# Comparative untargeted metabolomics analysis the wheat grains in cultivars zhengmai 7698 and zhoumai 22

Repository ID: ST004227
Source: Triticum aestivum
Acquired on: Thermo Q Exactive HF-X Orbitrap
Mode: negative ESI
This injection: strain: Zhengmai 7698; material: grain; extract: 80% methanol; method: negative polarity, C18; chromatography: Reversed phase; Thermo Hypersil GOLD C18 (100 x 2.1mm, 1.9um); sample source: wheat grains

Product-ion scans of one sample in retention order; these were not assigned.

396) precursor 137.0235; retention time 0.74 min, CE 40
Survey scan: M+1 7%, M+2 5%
mass/charge & INTENSITY \\
123.7847 & 1000 \\
62.3752 & 801 \\
122.4835 & 730 \\
62.7164 & 681 \\

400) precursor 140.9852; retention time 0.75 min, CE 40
mass/charge & INTENSITY \\
62.4062 & 1000 \\
78.1649 & 853 \\
72.7573 & 787 \\
56.4114 & 777 \\
94.9419 & 759 \\
54.0499 & 697 \\
117.3888 & 667 \\

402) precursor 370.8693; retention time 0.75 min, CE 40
mass/charge & INTENSITY \\
213.4942 & 1000 \\
213.5204 & 556 \\
300.9906 & 441 \\
62.4522 & 189 \\
59.6807 & 86 \\
159.8713 & 85 \\
290.4777 & 85 \\
51.6741 & 84 \\
134.5004 & 77 \\
52.7220 & 77 \\

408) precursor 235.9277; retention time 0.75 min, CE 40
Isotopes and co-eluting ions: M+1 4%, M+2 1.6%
mass/charge & INTENSITY \\
218.5425 & 1000 \\
59.1905 & 162 \\
50.8423 & 150 \\
90.9309 & 142 \\
73.3769 & 130 \\
59.0521 & 129 \\
87.7740 & 127 \\

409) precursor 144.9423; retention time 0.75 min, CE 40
mass/charge & INTENSITY \\
62.3806 & 1000 \\
82.4002 & 665 \\
57.2203 & 567 \\
123.5915 & 557 \\
121.5630 & 515 \\

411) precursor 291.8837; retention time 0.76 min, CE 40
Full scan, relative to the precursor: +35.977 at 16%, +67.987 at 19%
mass/charge & INTENSITY \\
215.4443 & 1000 \\
62.4018 & 169 \\
134.5084 & 108 \\
191.6333 & 103 \\
60.9165 & 99 \\
110.6411 & 96 \\
148.2431 & 96 \\
209.3869 & 95 \\
50.3471 & 94 \\

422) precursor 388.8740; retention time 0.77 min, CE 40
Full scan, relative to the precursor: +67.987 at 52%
mass/charge & INTENSITY \\
174.9572 & 1000 \\
220.1664 & 827 \\
220.1930 & 616 \\
300.9802 & 387 \\
146.9611 & 357 \\
95.1093 & 277 \\
57.9748 & 261 \\
182.9051 & 245 \\

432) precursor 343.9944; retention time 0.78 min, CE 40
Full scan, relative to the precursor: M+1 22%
mass/charge & INTENSITY \\
300.9898 & 1000 \\
343.9978 & 813 \\
225.2803 & 667 \\
72.0013 & 661 \\
106.0836 & 610 \\
59.8928 & 601 \\
55.9593 & 586 \\

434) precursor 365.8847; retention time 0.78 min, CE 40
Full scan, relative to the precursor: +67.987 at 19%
mass/charge & INTENSITY \\
215.0096 & 1000 \\
300.9792 & 241 \\
174.9578 & 97 \\
235.9277 & 79 \\

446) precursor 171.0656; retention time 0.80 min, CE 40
mass/charge & INTENSITY \\
126.8801 & 1000 \\
142.9456 & 275 \\
114.9505 & 221 \\
98.9555 & 191 \\
126.9528 & 77 \\
102.9570 & 45 \\
99.0087 & 42 \\
96.9410 & 39 \\
127.0769 & 32 \\

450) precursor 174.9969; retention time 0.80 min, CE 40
mass/charge & INTENSITY \\
146.9602 & 1000 \\
118.9651 & 322 \\

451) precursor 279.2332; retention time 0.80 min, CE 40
mass/charge & INTENSITY \\
218.5522 & 1000 \\
218.5267 & 598 \\
214.9284 & 410 \\
184.4261 & 348 \\
58.0537 & 306 \\
55.3471 & 300 \\
57.7891 & 292 \\
86.7631 & 277 \\
126.3639 & 274 \\

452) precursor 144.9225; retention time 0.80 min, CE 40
mass/charge & INTENSITY \\
141.2106 & 1000 \\
73.4755 & 989 \\
134.6545 & 964 \\
90.3592 & 963 \\

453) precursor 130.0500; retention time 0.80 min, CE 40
mass/charge & INTENSITY \\
67.8442 & 1000 \\
106.5005 & 875 \\
75.1438 & 814 \\

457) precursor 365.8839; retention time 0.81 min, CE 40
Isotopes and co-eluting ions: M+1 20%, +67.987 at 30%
mass/charge & INTENSITY \\
214.7762 & 1000 \\
300.9944 & 355 \\
135.0633 & 98 \\
158.0211 & 92 \\
357.9085 & 91 \\
158.9898 & 89 \\
276.2324 & 85 \\
117.1540 & 83 \\

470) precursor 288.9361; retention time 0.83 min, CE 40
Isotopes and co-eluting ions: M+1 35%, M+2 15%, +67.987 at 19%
mass/charge & INTENSITY \\
217.0417 & 1000 \\
174.9573 & 475 \\
146.9620 & 222 \\
130.9837 & 213 \\
158.9787 & 184 \\
97.1197 & 108 \\
206.2568 & 106 \\
107.9595 & 96 \\

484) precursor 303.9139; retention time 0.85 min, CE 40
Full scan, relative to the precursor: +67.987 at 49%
mass/charge & INTENSITY \\
215.1778 & 1000 \\
300.9954 & 318 \\
110.8911 & 99 \\
94.0697 & 73 \\

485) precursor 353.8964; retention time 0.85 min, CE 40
mass/charge & INTENSITY \\
219.6731 & 1000 \\
219.6474 & 490 \\
301.0029 & 399 \\
103.3403 & 350 \\
149.3546 & 315 \\
112.7437 & 302 \\
121.8760 & 291 \\
57.2768 & 286 \\
52.5618 & 274 \\

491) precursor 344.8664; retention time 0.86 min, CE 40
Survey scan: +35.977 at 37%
mass/charge & INTENSITY \\
219.9557 & 1000 \\
300.9831 & 506 \\
174.8287 & 248 \\
131.0254 & 246 \\
181.1777 & 243 \\
215.0643 & 243 \\

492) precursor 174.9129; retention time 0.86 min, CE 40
mass/charge & INTENSITY \\
146.9603 & 1000 \\
118.9652 & 303 \\

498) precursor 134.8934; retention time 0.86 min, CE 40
mass/charge & INTENSITY \\
123.7203 & 1000 \\
54.7389 & 938 \\

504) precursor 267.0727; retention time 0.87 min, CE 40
mass/charge & INTENSITY \\
219.9564 & 1000 \\
198.9378 & 599 \\
107.1009 & 342 \\
154.9482 & 301 \\

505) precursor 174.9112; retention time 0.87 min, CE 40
mass/charge & INTENSITY \\
146.9603 & 1000 \\
118.9652 & 302 \\

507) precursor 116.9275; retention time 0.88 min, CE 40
mass/charge & INTENSITY \\
116.9274 & 1000 \\
99.9253 & 181 \\
66.9954 & 102 \\
93.3597 & 99 \\
64.5398 & 97 \\

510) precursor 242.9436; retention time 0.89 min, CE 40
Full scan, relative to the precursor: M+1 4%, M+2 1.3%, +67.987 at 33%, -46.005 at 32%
mass/charge & INTENSITY \\
174.9553 & 1000 \\
146.9602 & 795 \\
216.9673 & 162 \\
118.9651 & 160 \\

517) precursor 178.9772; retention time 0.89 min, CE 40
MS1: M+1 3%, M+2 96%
mass/charge & INTENSITY \\
134.9870 & 1000 \\
90.9970 & 393 \\
178.9775 & 324 \\
150.9532 & 124 \\
122.9583 & 39 \\

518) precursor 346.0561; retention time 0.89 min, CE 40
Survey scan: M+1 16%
mass/charge & INTENSITY \\
78.9584 & 1000 \\
346.0608 & 783 \\
215.2594 & 560 \\
225.0701 & 471 \\
300.9762 & 464 \\

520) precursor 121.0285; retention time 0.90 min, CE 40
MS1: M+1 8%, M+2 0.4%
mass/charge & INTENSITY \\
121.0284 & 1000 \\
62.1302 & 59 \\
50.3306 & 56 \\
62.3591 & 52 \\
67.1995 & 50 \\
50.2647 & 49 \\
50.4582 & 40 \\

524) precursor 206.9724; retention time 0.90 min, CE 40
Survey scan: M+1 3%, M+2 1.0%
mass/charge & INTENSITY \\
162.9821 & 1000 \\
118.9919 & 673 \\
206.9721 & 472 \\
161.0449 & 159 \\
75.0020 & 152 \\
73.0290 & 47 \\
192.0446 & 33 \\

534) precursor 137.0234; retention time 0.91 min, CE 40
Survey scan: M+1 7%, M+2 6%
mass/charge & INTENSITY \\
97.4105 & 1000 \\
75.6590 & 996 \\
75.1430 & 940 \\

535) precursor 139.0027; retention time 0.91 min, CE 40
mass/charge & INTENSITY \\
83.4767 & 1000 \\
100.4871 & 964 \\
74.3946 & 930 \\
110.1613 & 930 \\
81.9851 & 871 \\
57.1746 & 857 \\
77.7784 & 796 \\

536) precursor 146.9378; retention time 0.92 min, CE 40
mass/charge & INTENSITY \\
62.3745 & 1000 \\
107.2036 & 849 \\

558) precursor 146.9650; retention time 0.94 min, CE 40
mass/charge & INTENSITY \\
62.3815 & 1000 \\
84.3348 & 664 \\
51.8396 & 635 \\
140.3861 & 583 \\
83.2242 & 562 \\

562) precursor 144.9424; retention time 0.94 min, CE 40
mass/charge & INTENSITY \\
125.0412 & 1000 \\
54.5635 & 901 \\
61.0509 & 900 \\
60.1766 & 835 \\

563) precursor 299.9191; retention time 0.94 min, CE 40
mass/charge & INTENSITY \\
214.3551 & 1000 \\
231.9348 & 278 \\
214.3289 & 221 \\
187.9433 & 168 \\
62.4220 & 142 \\
277.3448 & 85 \\
89.2796 & 79 \\

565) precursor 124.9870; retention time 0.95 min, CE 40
mass/charge & INTENSITY \\
50.9544 & 1000 \\
58.3465 & 967 \\

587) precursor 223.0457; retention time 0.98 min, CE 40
mass/charge & INTENSITY \\
214.9426 & 1000 \\
214.9693 & 956 \\
92.9954 & 636 \\
194.9271 & 566 \\
208.0397 & 383 \\
193.0153 & 326 \\
172.8772 & 194 \\
154.9963 & 189 \\
195.8019 & 156 \\

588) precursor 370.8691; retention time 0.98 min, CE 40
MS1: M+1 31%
mass/charge & INTENSITY \\
370.8741 & 1000 \\
214.9273 & 402 \\
214.9763 & 375 \\
130.0181 & 261 \\
139.1862 & 250 \\

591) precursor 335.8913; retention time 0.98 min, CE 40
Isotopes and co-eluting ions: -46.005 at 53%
mass/charge & INTENSITY \\
220.1718 & 1000 \\
261.8934 & 430 \\
300.9943 & 293 \\
243.8816 & 263 \\
52.0650 & 219 \\
153.9834 & 218 \\
127.8570 & 208 \\
281.3521 & 188 \\

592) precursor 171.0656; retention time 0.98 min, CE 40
mass/charge & INTENSITY \\
126.8801 & 1000 \\
142.9457 & 238 \\
114.9505 & 210 \\
98.9556 & 185 \\
126.9524 & 93 \\
102.9567 & 35 \\
99.0084 & 32 \\
96.9406 & 31 \\

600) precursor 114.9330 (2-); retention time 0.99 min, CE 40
mass/charge & INTENSITY \\
220.1967 & 1000 \\
220.1704 & 436 \\
62.7888 & 220 \\
161.9500 & 207 \\

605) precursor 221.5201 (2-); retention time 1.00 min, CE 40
mass/charge & INTENSITY \\
215.7462 & 1000 \\
192.9282 & 949 \\
174.9202 & 394 \\
300.9870 & 257 \\
206.0236 & 214 \\
202.9150 & 184 \\
92.9952 & 176 \\
176.9346 & 163 \\
103.9200 & 124 \\
62.3956 & 112 \\
62.3987 & 111 \\
99.0380 & 105 \\
158.9238 & 101 \\
102.6951 & 93 \\
51.1012 & 93 \\
99.9246 & 92 \\
58.0363 & 87 \\
166.2893 & 83 \\

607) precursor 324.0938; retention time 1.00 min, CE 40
mass/charge & INTENSITY \\
221.5462 & 1000 \\
215.6257 & 563 \\
116.0354 & 370 \\
300.9813 & 339 \\
88.7344 & 317 \\
257.4209 & 300 \\
52.5708 & 277 \\

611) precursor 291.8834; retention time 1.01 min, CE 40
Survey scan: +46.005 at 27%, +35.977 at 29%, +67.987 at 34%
mass/charge & INTENSITY \\
263.8717 & 1000 \\
196.9430 & 827 \\
74.0916 & 725 \\
57.9806 & 709 \\
56.9761 & 680 \\
60.0055 & 673 \\
105.0678 & 653 \\

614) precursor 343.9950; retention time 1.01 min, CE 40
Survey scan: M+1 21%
mass/charge & INTENSITY \\
300.9903 & 1000 \\
343.9977 & 960 \\
217.9671 & 594 \\
123.1267 & 512 \\

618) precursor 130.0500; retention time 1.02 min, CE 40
mass/charge & INTENSITY \\
62.3808 & 1000 \\
51.1796 & 591 \\
73.8516 & 585 \\
108.1986 & 570 \\
111.6971 & 545 \\
86.4911 & 528 \\
55.1580 & 516 \\
113.1135 & 515 \\

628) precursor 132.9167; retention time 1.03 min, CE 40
mass/charge & INTENSITY \\
62.4137 & 1000 \\
114.0434 & 579 \\
88.3267 & 540 \\

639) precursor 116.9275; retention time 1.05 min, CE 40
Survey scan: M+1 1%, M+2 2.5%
mass/charge & INTENSITY \\
116.9274 & 1000 \\
62.3609 & 180 \\
99.9255 & 172 \\
59.0458 & 140 \\

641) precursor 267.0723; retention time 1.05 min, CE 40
mass/charge & INTENSITY \\
215.0292 & 1000 \\
215.0030 & 440 \\
198.9396 & 121 \\
202.8729 & 118 \\
234.1141 & 117 \\

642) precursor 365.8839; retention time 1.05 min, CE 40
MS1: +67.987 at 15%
mass/charge & INTENSITY \\
215.0044 & 1000 \\
223.0242 & 611 \\
216.0441 & 576 \\
158.9271 & 572 \\
158.9426 & 546 \\
247.3113 & 531 \\
247.7254 & 531 \\
155.9997 & 523 \\
360.0483 & 517 \\
174.9555 & 511 \\
305.0503 & 485 \\
56.9174 & 476 \\
304.6954 & 461 \\
83.0373 & 442 \\

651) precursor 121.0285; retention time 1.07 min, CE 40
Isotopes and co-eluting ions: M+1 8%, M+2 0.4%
mass/charge & INTENSITY \\
121.0285 & 1000 \\
62.3637 & 57 \\
82.3882 & 51 \\
67.0259 & 50 \\
62.7396 & 48 \\
95.6907 & 48 \\
98.3302 & 46 \\
57.1384 & 42 \\

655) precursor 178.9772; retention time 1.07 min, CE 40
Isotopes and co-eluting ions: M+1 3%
mass/charge & INTENSITY \\
134.9870 & 1000 \\
90.9970 & 381 \\
178.9794 & 324 \\
150.9531 & 246 \\
122.8943 & 67 \\
122.9595 & 61 \\
90.9244 & 47 \\
89.0238 & 36 \\
164.0117 & 35 \\
151.0404 & 35 \\
59.0130 & 34 \\
87.0082 & 33 \\
134.9145 & 33 \\
136.0166 & 32 \\

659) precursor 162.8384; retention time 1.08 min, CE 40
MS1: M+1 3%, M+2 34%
mass/charge & INTENSITY \\
162.8383 & 1000 \\
119.0493 & 12 \\
93.0335 & 12 \\
118.9917 & 11 \\
135.0457 & 7 \\
59.0132 & 7 \\

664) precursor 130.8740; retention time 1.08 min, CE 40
mass/charge & INTENSITY \\
62.4068 & 1000 \\
62.4038 & 545 \\
83.1106 & 484 \\
85.0705 & 474 \\
53.9001 & 446 \\
116.5693 & 430 \\

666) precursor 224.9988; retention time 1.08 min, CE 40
mass/charge & INTENSITY \\
89.0241 & 1000 \\
225.0022 & 382 \\
217.8883 & 363 \\
179.0580 & 350 \\

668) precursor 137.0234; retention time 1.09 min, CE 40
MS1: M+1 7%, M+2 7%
mass/charge & INTENSITY \\
101.9449 & 1000 \\
58.9305 & 962 \\
64.0874 & 959 \\
92.9414 & 948 \\
50.9016 & 898 \\
73.0864 & 859 \\
75.9763 & 842 \\
57.0194 & 836 \\
97.0285 & 827 \\
118.9017 & 813 \\
82.0093 & 806 \\
92.0065 & 803 \\
93.0234 & 795 \\
98.0308 & 785 \\
101.8858 & 747 \\
63.0573 & 740 \\
50.0796 & 722 \\
62.9516 & 678 \\

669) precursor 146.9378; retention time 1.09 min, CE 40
mass/charge & INTENSITY \\
136.1543 & 1000 \\
66.9573 & 920 \\
59.5307 & 864 \\

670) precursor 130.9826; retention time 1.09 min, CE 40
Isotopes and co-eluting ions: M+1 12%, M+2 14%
mass/charge & INTENSITY \\
127.5710 & 1000 \\
82.8627 & 901 \\
89.0077 & 877 \\
90.3490 & 836 \\
81.5120 & 836 \\
62.3616 & 791 \\

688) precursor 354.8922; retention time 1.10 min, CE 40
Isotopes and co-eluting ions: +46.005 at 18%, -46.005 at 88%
mass/charge & INTENSITY \\
236.9043 & 1000 \\
308.8905 & 823 \\
215.1405 & 794 \\
215.1790 & 702 \\
301.0021 & 357 \\
326.8967 & 333 \\
150.9152 & 313 \\
81.0175 & 265 \\
125.0460 & 246 \\
157.8467 & 245 \\
59.0903 & 239 \\
299.7430 & 236 \\
130.9833 & 227 \\
91.0307 & 220 \\

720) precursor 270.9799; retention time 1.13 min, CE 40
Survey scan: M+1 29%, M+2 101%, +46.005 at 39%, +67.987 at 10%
mass/charge & INTENSITY \\
156.9984 & 1000 \\
129.0034 & 937 \\
270.9797 & 656 \\
242.9850 & 227 \\
226.9906 & 181 \\
156.9640 & 130 \\
216.9708 & 83 \\
226.8953 & 76 \\
130.9832 & 70 \\
214.9903 & 68 \\
114.9886 & 65 \\
214.8945 & 63 \\
113.0092 & 57 \\
158.9791 & 50 \\
258.9834 & 50 \\
128.9684 & 49 \\
156.8943 & 45 \\
224.8773 & 45 \\

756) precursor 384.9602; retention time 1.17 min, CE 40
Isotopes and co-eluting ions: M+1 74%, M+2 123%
mass/charge & INTENSITY \\
270.9795 & 1000 \\
156.9983 & 680 \\
215.0537 & 443 \\
129.0038 & 424 \\
215.0805 & 316 \\
226.9933 & 189 \\
301.0052 & 165 \\
242.9866 & 147 \\
214.9918 & 80 \\
158.9792 & 65 \\
309.3064 & 61 \\

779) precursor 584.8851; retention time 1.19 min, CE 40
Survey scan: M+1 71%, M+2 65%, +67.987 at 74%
mass/charge & INTENSITY \\
215.1592 & 1000 \\
215.1327 & 492 \\
158.9797 & 407 \\
301.0030 & 363 \\
130.9834 & 288 \\
272.9622 & 234 \\
57.9133 & 169 \\
167.1658 & 164 \\
300.9675 & 156 \\
173.0580 & 140 \\
158.9335 & 123 \\

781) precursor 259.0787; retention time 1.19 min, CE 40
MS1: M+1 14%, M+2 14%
mass/charge & INTENSITY \\
259.0786 & 1000 \\
231.0834 & 638 \\
157.9938 & 399 \\
174.9555 & 385 \\
145.0973 & 288 \\
146.9603 & 278 \\
214.0571 & 143 \\
139.9831 & 92 \\
211.0567 & 83 \\
203.0887 & 82 \\
111.9880 & 81 \\
118.9653 & 74 \\
185.0305 & 66 \\
129.9991 & 61 \\
229.0676 & 55 \\
146.9397 & 51 \\
102.9886 & 44 \\
183.0641 & 43 \\

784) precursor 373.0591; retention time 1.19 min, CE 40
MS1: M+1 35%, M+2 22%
mass/charge & INTENSITY \\
158.9777 & 1000 \\
130.9826 & 648 \\
174.9554 & 317 \\
288.9366 & 258 \\
259.0780 & 234 \\
146.9603 & 192 \\
373.0594 & 179 \\
231.0838 & 164 \\
217.8857 & 153 \\
114.9876 & 136 \\
157.9959 & 73 \\
102.9888 & 67 \\
86.9935 & 60 \\
145.0990 & 51 \\
118.9668 & 36 \\
139.9852 & 31 \\

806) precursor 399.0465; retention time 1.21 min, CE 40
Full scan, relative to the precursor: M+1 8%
mass/charge & INTENSITY \\
78.9580 & 1000 \\
171.0060 & 948 \\
399.0463 & 586 \\
300.9702 & 193 \\
160.9774 & 182 \\
132.9810 & 165 \\
301.0124 & 114 \\
152.9962 & 101 \\
228.9670 & 84 \\
227.0358 & 67 \\
145.0992 & 65 \\
80.0581 & 59 \\
91.0306 & 58 \\
57.9953 & 57 \\

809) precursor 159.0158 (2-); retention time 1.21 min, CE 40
mass/charge & INTENSITY \\
130.9827 & 1000 \\
114.9877 & 356 \\
102.9876 & 186 \\
86.9927 & 170 \\
70.9977 & 93 \\

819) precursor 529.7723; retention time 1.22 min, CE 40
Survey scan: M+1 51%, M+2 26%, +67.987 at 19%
mass/charge & INTENSITY \\
149.9375 & 1000 \\
300.9995 & 811 \\
193.9280 & 624 \\
192.0191 & 613 \\
277.8908 & 478 \\
444.0244 & 323 \\
71.0782 & 311 \\

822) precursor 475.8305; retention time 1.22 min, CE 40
mass/charge & INTENSITY \\
300.9774 & 1000 \\
62.4724 & 329 \\
116.1871 & 286 \\
62.4692 & 270 \\
56.4667 & 239 \\
185.9863 & 221 \\
175.7906 & 220 \\
141.6230 & 203 \\
51.3643 & 188 \\

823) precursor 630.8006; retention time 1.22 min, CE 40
mass/charge & INTENSITY \\
215.0416 & 1000 \\
300.9872 & 288 \\
215.0670 & 210 \\
615.8085 & 90 \\
584.8343 & 89 \\
396.7294 & 88 \\
382.9469 & 88 \\
300.3289 & 82 \\
444.1833 & 81 \\

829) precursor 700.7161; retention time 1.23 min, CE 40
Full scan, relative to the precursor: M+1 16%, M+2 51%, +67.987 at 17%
mass/charge & INTENSITY \\
300.9823 & 1000 \\
112.9859 & 584 \\
280.9128 & 394 \\
128.9596 & 356 \\
237.9649 & 171 \\
632.9630 & 161 \\
99.0784 & 155 \\
77.9235 & 149 \\
61.9918 & 142 \\
206.9719 & 141 \\

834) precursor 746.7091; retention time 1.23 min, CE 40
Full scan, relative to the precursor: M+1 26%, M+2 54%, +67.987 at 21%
mass/charge & INTENSITY \\
300.9964 & 1000 \\
216.1335 & 905 \\
216.1110 & 809 \\
216.1609 & 299 \\
176.0782 & 196 \\
471.5569 & 190 \\
216.0882 & 179 \\

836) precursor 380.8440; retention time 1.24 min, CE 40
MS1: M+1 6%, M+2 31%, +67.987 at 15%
mass/charge & INTENSITY \\
128.9585 & 1000 \\
212.9208 & 61 \\
214.0288 & 61 \\
214.0527 & 34 \\

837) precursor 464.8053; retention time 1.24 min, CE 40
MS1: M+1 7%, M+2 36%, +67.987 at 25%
mass/charge & INTENSITY \\
128.9585 & 1000 \\
212.9207 & 126 \\
296.8827 & 62 \\

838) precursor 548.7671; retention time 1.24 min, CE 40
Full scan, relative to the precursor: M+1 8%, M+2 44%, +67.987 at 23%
mass/charge & INTENSITY \\
128.9586 & 1000 \\
296.8824 & 265 \\
212.9207 & 173 \\
300.9902 & 47 \\
